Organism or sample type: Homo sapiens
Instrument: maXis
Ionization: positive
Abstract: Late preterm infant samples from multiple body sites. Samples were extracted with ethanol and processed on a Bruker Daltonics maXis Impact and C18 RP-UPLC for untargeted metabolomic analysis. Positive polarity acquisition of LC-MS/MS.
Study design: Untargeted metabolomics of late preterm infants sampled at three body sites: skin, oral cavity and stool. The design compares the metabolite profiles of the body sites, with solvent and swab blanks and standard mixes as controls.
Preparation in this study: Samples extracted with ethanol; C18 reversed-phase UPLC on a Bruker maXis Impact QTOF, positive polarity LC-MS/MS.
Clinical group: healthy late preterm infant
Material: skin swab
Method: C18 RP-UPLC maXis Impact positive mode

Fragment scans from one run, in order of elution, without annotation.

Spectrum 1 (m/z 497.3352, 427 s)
mz	85.1056	89.0625	121.0693	133.0905	135.1264	177.1178	241.2233	242.2299	247.2127	251.0859	472.8164	473.3157	477.3116	494.3243	494.8274	495.3208	497.3340
intensity	1	4	1	7	1	2	8	1	1	1	1	1	3	14	8	5	100

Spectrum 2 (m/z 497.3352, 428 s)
mz	83.0902	89.0633	121.0698	133.0900	144.0810	155.1040	177.1138	207.0607	221.1464	233.0753	241.2223	242.2312	251.0859	277.1053	289.1744	333.1998	419.2372	494.3259	494.8282	495.3287	495.8252	497.3346
intensity	1	5	1	7	1	1	2	1	1	1	7	1	2	1	2	1	1	15	9	8	1	100

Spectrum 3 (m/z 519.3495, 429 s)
mz	133.0920	516.3397	516.8393	517.3875	519.3484
intensity	3	7	6	100	67

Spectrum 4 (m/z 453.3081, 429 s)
mz	85.1044	89.0640	133.0857	135.1054	177.1183	205.0972	207.0630	218.1070	233.0753	233.1601	241.2248	251.0650	275.1173	277.0983	283.1875	359.6902	450.2994	450.8006	451.2990	451.8066	453.3075
intensity	3	12	7	2	5	2	3	3	2	2	6	4	3	3	2	2	39	41	10	3	100

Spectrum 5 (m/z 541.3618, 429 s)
mz	85.1066	89.0635	121.0686	124.0853	131.0743	133.0914	144.0819	155.1051	177.1185	241.2235	251.0903	261.2289	353.2139	371.2188	375.2154	525.3270	538.3516	538.8546	539.2874	539.3615	539.6602	541.3623
intensity	1	3	1	1	1	5	2	1	2	3	1	1	1	1	1	1	10	9	1	4	2	100

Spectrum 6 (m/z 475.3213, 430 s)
mz	89.0633	133.0916	472.3130	472.8123	473.3599	475.3209
intensity	4	5	18	9	100	57

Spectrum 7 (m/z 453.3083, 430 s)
mz	89.0628	107.0909	124.0848	133.0913	147.1174	177.1181	191.1108	207.0576	241.2247	251.0868	275.1232	277.1068	333.2150	371.2163	428.2863	428.7914	450.2987	450.7995	451.2215	451.2993	451.8071	453.3065
intensity	6	2	2	8	2	3	2	1	4	3	3	4	1	2	2	2	38	26	2	9	2	100

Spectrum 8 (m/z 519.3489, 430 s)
mz	89.0639	133.0906	144.0826	177.1172	516.3409	516.8391	517.3875	519.3481
intensity	2	5	2	2	12	9	67	100

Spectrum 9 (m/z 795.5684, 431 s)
mz	133.0909	793.5534	795.5678
intensity	1	4	100

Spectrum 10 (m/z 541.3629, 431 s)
mz	85.1049	89.0632	102.0690	124.0851	133.0898	144.0817	177.1166	241.2229	277.1059	289.1721	371.2265	516.3375	538.3545	538.8521	539.3505	539.6654	539.8556	541.3621
intensity	2	3	1	1	5	1	3	2	1	1	1	1	11	6	4	1	1	100

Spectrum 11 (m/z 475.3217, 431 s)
mz	89.0635	133.0893	177.1194	207.0616	251.0829	450.2996	472.3097	472.8119	473.3596	475.3204
intensity	5	5	3	2	3	2	27	15	100	98

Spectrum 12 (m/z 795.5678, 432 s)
mz	133.0887	793.5449	795.5670
intensity	1	2	100

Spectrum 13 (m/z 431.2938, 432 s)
mz	89.0617	133.0911	251.0870	406.2666	428.2845	428.7855	429.3315	431.2932
intensity	4	3	3	2	21	20	100	30

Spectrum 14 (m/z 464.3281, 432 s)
mz	71.0890	85.1036	89.0622	133.0901	144.0799	163.1163	177.1163	185.1369	196.0936	233.0747	287.1583	289.1708	318.2139	333.2031	335.1987	371.2254	375.2111	377.2287	419.2353	433.2032	439.2747	461.3099
intensity	14	23	54	100	23	14	59	13	14	14	13	27	20	29	17	20	28	13	15	24	13	20

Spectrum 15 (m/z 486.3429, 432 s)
mz	85.1051	89.0637	97.1069	102.0695	121.0665	133.0907	135.1197	144.0821	177.1167	289.1693	318.2180	333.2001	340.2315	373.2258	375.2088	401.1793	415.2842	419.1891	437.1964	461.2969	465.3437	483.3308
intensity	22	98	20	30	33	100	27	38	56	27	21	32	50	20	39	43	23	67	34	24	21	26

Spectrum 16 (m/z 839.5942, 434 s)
mz	133.0902	836.6426	837.5795	839.5952
intensity	1	1	1	100

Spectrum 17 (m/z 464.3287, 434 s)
mz	71.0883	89.0636	111.1224	124.0848	133.0906	134.0963	135.1226	175.1087	177.1163	251.0851	289.1715	318.2166	333.1972	375.2088	377.2173	399.2850	419.2326	433.2059	435.1733	451.2149	461.3024	462.3044
intensity	12	84	11	11	100	12	11	11	25	12	21	23	23	15	12	10	15	27	14	13	16	15

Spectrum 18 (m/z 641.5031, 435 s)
mz	85.1045	87.0480	89.0634	97.1045	111.1194	113.1378	117.0961	133.0903	134.0926	175.1007	177.1184	221.1443	271.2741	340.2292	362.2445	415.2605	428.2796	459.2955	597.4826	638.4312	639.4264	641.5102
intensity	13	7	52	5	7	5	10	100	10	7	50	11	6	5	9	6	6	6	6	6	42	8

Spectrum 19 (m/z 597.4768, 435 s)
mz	71.0901	85.1036	87.0484	89.0631	99.1198	113.1344	117.0947	133.0896	134.0923	149.0645	163.0770	177.1176	178.1215	221.1442	233.0845	340.2307	371.2334	381.1075	415.2681	428.2856	479.1944	595.4009
intensity	6	7	7	46	4	5	4	100	7	7	5	40	4	8	10	5	6	18	6	4	7	46

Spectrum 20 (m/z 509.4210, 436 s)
mz	71.0904	85.1037	89.0633	111.1211	117.0946	131.0770	133.0901	134.0943	144.0801	177.1159	221.1486	251.0892	283.1825	289.1727	318.7198	327.2108	331.1850	333.1963	362.2459	419.2395	484.3037	507.3452
intensity	9	9	34	4	4	4	64	7	4	25	4	4	7	5	4	6	5	8	6	5	4	100

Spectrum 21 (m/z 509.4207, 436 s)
mz	71.0886	85.1056	89.0637	97.1041	99.1208	133.0903	134.0925	177.1177	178.1211	221.1418	283.1845	289.1683	327.2124	333.1941	340.2290	362.2371	371.2481	375.2086	377.2299	419.2387	463.2585	507.3442
intensity	7	21	65	11	9	93	6	47	7	8	8	10	12	16	11	13	7	8	7	6	8	100

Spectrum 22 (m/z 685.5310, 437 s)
mz	85.1040	87.0463	89.0633	117.0945	127.1503	131.0733	133.0904	134.0939	175.1002	177.1175	178.1242	221.1424	265.1700	271.2737	315.2995	355.2939	384.2560	503.3220	651.3912	682.4623	683.4623	685.5288
intensity	7	4	37	8	5	5	100	6	6	47	4	9	4	5	5	10	6	5	5	5	10	5

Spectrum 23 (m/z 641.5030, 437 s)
mz	71.0891	85.1043	87.0484	89.0634	99.1211	117.0949	127.1534	131.0736	133.0904	134.0937	175.1008	177.1179	178.1190	221.1453	227.2440	271.2704	315.3008	384.2576	459.2972	638.4376	639.4259	641.5012
intensity	5	7	5	47	4	6	5	6	100	11	4	45	5	8	6	5	5	5	6	4	12	5

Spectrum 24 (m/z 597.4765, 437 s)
mz	71.0896	85.1047	87.0470	89.0627	111.1215	113.1372	117.0930	127.1516	133.0900	134.0944	149.0622	177.1171	178.1236	221.1456	233.0848	283.1861	318.2159	381.1086	415.2655	553.4528	595.3986	597.4796
intensity	7	6	4	51	4	6	5	6	100	10	4	41	3	7	5	3	4	5	9	3	14	4

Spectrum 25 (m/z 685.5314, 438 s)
mz	85.1036	87.0482	89.0630	111.1213	113.1367	117.0944	127.1524	133.0581	133.0900	134.0945	175.1019	177.1177	183.2153	221.1424	315.3036	355.2907	356.2957	362.2444	450.2992	503.3197	682.4628	683.4523
intensity	7	5	46	7	7	7	6	4	100	5	6	48	9	12	7	11	4	4	4	4	8	10

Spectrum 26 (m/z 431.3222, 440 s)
mz	133.0901	428.2844	428.7850	429.3319
intensity	2	10	9	100

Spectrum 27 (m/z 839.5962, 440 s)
mz	133.0910	839.5958
intensity	1	100

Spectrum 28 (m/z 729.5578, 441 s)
mz	71.0900	85.1036	89.0630	99.1194	117.0944	127.1531	131.0740	133.0892	134.0930	161.1223	175.1035	177.1174	178.1220	183.2173	221.1454	271.2728	309.2014	315.3001	406.2713	428.2834	494.3247	726.4838
intensity	6	7	44	7	7	9	12	100	7	6	6	48	5	14	11	9	7	5	7	6	7	5

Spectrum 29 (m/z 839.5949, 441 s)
mz	133.0896	839.5952
intensity	1	100

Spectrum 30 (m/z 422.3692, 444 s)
mz	71.0880	85.1043	89.0628	99.1210	111.1181	133.0901	134.0954	151.1050	152.9971	177.1158	180.9943	239.1562	274.1864	275.1901
intensity	21	21	100	8	7	71	6	6	8	21	11	29	31	6

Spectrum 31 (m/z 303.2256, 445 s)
mz	71.0163	89.0262	99.0091	145.0904	155.0789	183.0758
intensity	14	100	5	25	3	3

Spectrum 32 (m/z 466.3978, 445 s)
mz	71.0891	83.0873	85.1048	87.0475	89.0630	107.0752	113.1352	133.0900	151.1018	177.1178	178.1239	195.1287	230.1610	283.1817	289.1720	296.2005	318.2174	318.7206	333.1967	375.2112	377.2245	419.1868
intensity	15	7	34	6	82	7	11	100	7	37	6	8	6	22	9	7	32	7	14	7	8	7

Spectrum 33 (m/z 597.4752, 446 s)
mz	71.0902	85.1036	89.0633	99.1200	113.1372	117.0951	127.1512	131.0737	133.0895	134.0938	141.1668	177.1173	178.1194	183.2166	221.1447	227.2434	318.2153	340.2265	371.2390	384.2538	384.7571	415.2655
intensity	4	8	57	4	6	4	7	5	100	10	5	39	4	15	9	5	5	5	4	13	6	5

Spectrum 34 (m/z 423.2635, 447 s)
mz	134.9882	152.9992	162.9839	180.9950	181.9981	199.0057	237.0591
intensity	9	43	32	100	5	17	5

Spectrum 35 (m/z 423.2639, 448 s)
mz	134.9883	152.9993	162.9839	180.9950	181.9988	199.0062	237.0591
intensity	11	52	35	100	5	18	4

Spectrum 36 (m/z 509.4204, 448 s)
mz	71.0887	85.1044	89.0630	90.0649	99.1207	113.1361	133.0899	134.0929	177.1176	183.2164	195.1292	221.1452	239.1591	274.1911	283.1846	296.2013	296.7038	297.2052	318.2156	327.2112	465.3911	507.3254
intensity	9	12	81	3	5	5	100	7	37	11	4	5	6	5	9	52	19	5	4	12	5	10

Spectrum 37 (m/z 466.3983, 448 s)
mz	71.0890	85.1042	87.0460	89.0629	99.1203	127.1508	133.0897	134.0921	153.0002	161.0661	162.9846	177.1173	180.9945	181.9969	183.2168	195.1292	199.0060	237.0557	252.1746	283.1823	318.2152	333.1982
intensity	10	22	5	81	7	5	100	11	16	7	14	37	73	6	5	5	14	5	35	15	8	7

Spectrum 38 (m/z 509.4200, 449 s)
mz	71.0875	85.1040	87.0484	89.0409	89.0630	90.0659	99.1201	113.1363	133.0898	134.0942	177.1167	178.1183	183.2140	239.1576	274.1896	277.1075	283.1823	296.2013	296.7031	318.2133	327.2117	507.3268
intensity	4	22	5	4	88	5	5	4	100	10	32	4	5	4	5	3	6	35	12	4	12	10

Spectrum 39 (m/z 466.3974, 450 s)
mz	71.0892	85.1043	89.0634	90.0666	99.1197	111.1217	127.1491	133.0907	134.0950	141.1716	145.1044	152.9990	161.0671	162.9835	177.1164	180.9937	183.2222	195.1294	199.0079	239.1545	252.1744	283.1803
intensity	12	25	85	3	3	5	6	100	7	5	4	5	8	7	35	36	5	8	6	8	22	14

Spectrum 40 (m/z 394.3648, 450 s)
mz	71.0884	85.1022	89.0623	123.1233	133.0902	148.0440	151.1021	159.1253	161.0547	177.1173	195.1279	207.0214	207.0612	230.1629	251.0553	251.0888	252.1778	377.3321
intensity	14	26	95	17	95	16	44	14	13	18	100	14	13	17	15	19	15	23

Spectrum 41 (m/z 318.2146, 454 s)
mz	105.0366	106.0401	139.0571	145.0211	149.0649	150.0679	151.0675	161.0688	163.0321	181.0437	183.0821	189.0448	205.0964	207.0599	225.0714	227.1099	233.0731	251.0868	275.1945	277.1031	296.2020	318.2143
intensity	13	5	4	5	36	28	6	15	22	8	19	14	14	37	5	18	18	57	6	22	9	100

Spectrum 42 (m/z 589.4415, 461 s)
mz	409.3570	587.3729	587.4297	589.4432
intensity	1	1	1	100

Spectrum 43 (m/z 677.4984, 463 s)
mz	133.0906	337.1140	338.1169	355.2922	365.1454	366.1482	675.4158	675.4810	677.4979
intensity	1	14	3	1	30	5	1	2	100

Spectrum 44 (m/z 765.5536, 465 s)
mz	147.1230	337.1143	355.2933	365.1433	395.3752	421.2380	449.2719	451.2831	762.4772	762.5374	763.4768	763.5402	765.5530
intensity	1	2	1	1	1	1	1	1	1	1	2	1	100

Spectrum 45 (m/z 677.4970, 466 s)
mz	337.1123	338.1136	355.2910	365.1446	366.1477	631.3998	675.4522	677.4977
intensity	11	1	1	19	4	1	1	100

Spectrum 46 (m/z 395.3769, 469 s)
mz	93.0719	95.0883	105.0720	109.1038	117.0729	131.0881	133.1053	135.1171	145.1045	147.1209	149.1357	157.1049	159.1210	161.1339	173.1360	195.1270	199.1517	215.1842	227.1895	241.2022	255.2172	395.3748
intensity	16	17	37	18	30	34	40	13	100	47	15	29	80	15	20	13	26	13	12	15	12	70

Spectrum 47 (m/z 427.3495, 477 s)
mz	107.0873	133.1011	145.1011	179.0751	197.0841	197.1327	225.0776	243.1871	273.2287	381.3215	382.3255	411.3720	425.3418	427.3488
intensity	3	3	3	4	5	3	3	3	3	13	3	6	3	100

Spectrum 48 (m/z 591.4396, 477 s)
mz	411.3718	412.3749	413.3785	429.3835	589.4420	591.4459
intensity	100	33	5	4	26	2

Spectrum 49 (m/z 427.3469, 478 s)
mz	123.1202	149.0600	353.2943	381.3237	382.3264	411.3146	411.3707	427.3471
intensity	2	3	3	13	6	4	4	100

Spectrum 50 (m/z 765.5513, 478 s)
mz	133.0976	337.1159	449.3132	450.3174	451.2743	451.3253	452.2819	762.5311	763.5013	765.5511
intensity	1	4	29	10	6	2	2	2	3	100

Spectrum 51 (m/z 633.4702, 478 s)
mz	289.2634	333.2824	337.1089	630.4324	631.4290	633.4694
intensity	3	3	3	4	7	100

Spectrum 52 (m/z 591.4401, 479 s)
mz	411.3712	412.3746	413.3801	429.3836	589.4420
intensity	100	35	4	3	22

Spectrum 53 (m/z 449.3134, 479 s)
mz	123.1211	133.0886	149.0610	341.2896	447.3174	449.3146
intensity	5	6	4	4	13	100

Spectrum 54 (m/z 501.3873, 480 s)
mz	121.0665	133.0880	433.1985	498.3715	499.3714	501.3877
intensity	1	1	1	1	3	100

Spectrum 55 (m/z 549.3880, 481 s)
mz	233.0799	337.1133	338.1149	381.1942	546.4179	547.3732	547.4182	549.3878
intensity	1	6	2	1	23	12	8	100

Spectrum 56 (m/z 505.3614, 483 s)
mz	337.1699	433.1971	465.3443	502.3907	503.3582	503.3934	505.3604
intensity	2	1	1	28	4	7	100

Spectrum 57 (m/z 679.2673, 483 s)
mz	337.1119	338.1149	365.1442	366.1473	367.1530	677.4957
intensity	52	10	100	24	3	66

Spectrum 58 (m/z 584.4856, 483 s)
mz	85.1042	89.0624	133.0876	165.0931	177.1176	197.2323	227.1299	267.1624	329.3068	337.1108	395.2171	483.3786	558.0293	567.4545	582.3808	584.4811
intensity	51	91	92	36	100	30	34	54	33	32	71	48	42	80	34	39

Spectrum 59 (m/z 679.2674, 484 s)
mz	337.1124	338.1136	365.1439	366.1474	367.1458	514.4246	676.4326	677.4953
intensity	45	9	100	20	3	5	3	42

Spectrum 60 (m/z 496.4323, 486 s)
mz	89.0624	133.0871	283.1798	365.2049	366.2018	385.1581	393.1956	439.1991	441.2144	493.3405	494.3437	494.5811
intensity	20	20	13	33	14	24	12	16	25	100	56	14

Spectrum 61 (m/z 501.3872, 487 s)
mz	499.3732	501.3864
intensity	2	100

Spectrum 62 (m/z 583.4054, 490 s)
mz	133.0906	177.1127	267.1554	268.1637	483.3763	581.2968	581.4080	583.4026
intensity	7	4	4	4	3	3	8	100

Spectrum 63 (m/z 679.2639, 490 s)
mz	337.1115	338.1152	365.0708	365.1438	366.1479	367.1526	514.4160	677.4813
intensity	44	10	2	100	20	2	2	4
